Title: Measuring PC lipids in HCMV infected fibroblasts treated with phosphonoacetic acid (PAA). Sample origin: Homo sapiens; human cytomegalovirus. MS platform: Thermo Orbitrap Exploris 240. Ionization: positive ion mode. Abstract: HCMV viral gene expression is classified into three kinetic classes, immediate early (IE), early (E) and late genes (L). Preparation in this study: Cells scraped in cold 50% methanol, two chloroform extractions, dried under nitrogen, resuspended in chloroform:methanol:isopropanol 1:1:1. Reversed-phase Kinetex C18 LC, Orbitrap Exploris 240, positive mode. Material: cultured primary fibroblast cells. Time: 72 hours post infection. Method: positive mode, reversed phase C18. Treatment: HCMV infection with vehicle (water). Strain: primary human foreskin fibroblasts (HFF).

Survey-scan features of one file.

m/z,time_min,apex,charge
1492.3770,13.69,2.4e5,-
591.4368,13.69,1.1e5,-
893.6581,13.69,1.1e5,-
558.4514,13.69,1.0e5,-
918.8845,13.69,1.0e5,-
550.4102,13.69,7.9e4,-
560.4966,13.69,6.0e4,-
579.4448,13.71,7.2e4,-
489.3126,13.72,8.5e4,-
438.3787,13.72,8.2e4,-
237.1962,13.72,5.9e4,-
819.5167,13.74,3.3e5,-
1166.8244,13.74,2.7e5,2
1000.9268,13.74,1.3e5,1
978.9423,13.74,1.3e5,-
1166.3243,13.74,1.1e5,-
872.6506,13.74,8.4e4,-
800.5949,13.74,7.7e4,-
298.2113,13.74,6.5e4,-
862.8371,13.75,7.1e5,1
834.8058,13.75,5.2e5,1
848.8215,13.75,3.7e5,1
936.8952,13.75,2.4e5,1
806.7579,13.75,1.2e5,-
992.9583,13.75,9.1e4,-
1173.9750,13.75,8.3e4,-
907.2607,13.75,6.5e4,-
783.6988,13.77,4.2e5,1
436.3420,13.77,1.9e5,-
799.6729,13.77,1.5e5,1
592.4572,13.77,9.1e4,-
531.4619,13.77,8.5e4,-
210.1852,13.77,7.8e4,-
1047.0038,13.79,5.8e5,1
1004.9573,13.79,4.0e5,1
854.7749,13.79,1.9e5,-
1018.9731,13.80,2.6e5,1
855.7781,13.80,1.9e5,1
967.8663,13.80,1.6e5,1
896.8226,13.80,7.5e4,-
471.2245,13.80,6.2e4,-
821.1904,13.82,8.2e4,-
473.4399,13.82,5.9e4,-
211.1935,13.83,7.3e4,-
209.0808,13.83,7.2e4,-
1073.0199,13.85,7.2e5,1
1030.9733,13.85,5.7e5,1
1059.0035,13.85,4.5e5,1
1044.9888,13.85,4.1e5,1
993.8820,13.85,2.0e5,1
640.6619,13.85,6.1e4,-
1203.8338,13.87,1.8e5,2
808.7908,13.88,3.3e5,1
836.8215,13.88,1.7e5,-
846.8066,13.88,8.9e4,-
251.1641,13.88,6.3e4,-
1009.8556,13.88,6.0e4,-
766.7434,13.90,5.8e5,1
1014.9419,13.90,5.5e5,1
804.7589,13.90,2.6e5,-
805.7628,13.90,2.2e5,-
771.6987,13.90,2.2e5,1
850.8371,13.90,2.0e5,1
1019.8988,13.90,7.8e4,-
718.8378,13.90,7.5e4,-
1056.9892,13.91,2.6e5,1
1099.0359,13.91,2.4e5,1
1085.0211,13.91,2.1e5,1
1071.0056,13.91,1.7e5,1
468.3888,13.91,8.2e4,-
237.1962,13.91,7.7e4,-
705.4204,13.91,7.3e4,-
236.1725,13.91,6.6e4,-
699.2555,13.93,1.1e5,-
976.9264,13.95,1.1e5,-
467.3823,13.95,7.9e4,-
907.2603,13.95,6.3e4,-
695.7219,13.95,6.3e4,-
753.5684,13.96,7.7e4,-
792.7590,13.96,6.2e4,-
920.9005,13.98,1.0e5,1
830.7752,14.00,1.5e5,-
626.2821,14.00,7.8e4,-
687.2014,14.00,6.7e4,-
1240.8430,14.01,2.2e5,2
1239.8453,14.01,9.0e4,-
946.9153,14.03,1.2e5,1
546.4514,14.06,1.5e5,-
890.8901,14.06,1.3e5,-
379.9164,14.06,9.7e4,-
520.4357,14.06,8.9e4,-
240.2322,14.06,7.9e4,-
796.7903,14.08,6.2e5,1
754.7433,14.08,4.5e5,1
810.8063,14.08,3.7e5,1
759.6985,14.08,3.6e5,1
283.2630,14.08,1.3e5,-
1002.9422,14.08,1.2e5,1
453.4778,14.08,8.2e4,-
467.4936,14.08,8.0e4,-
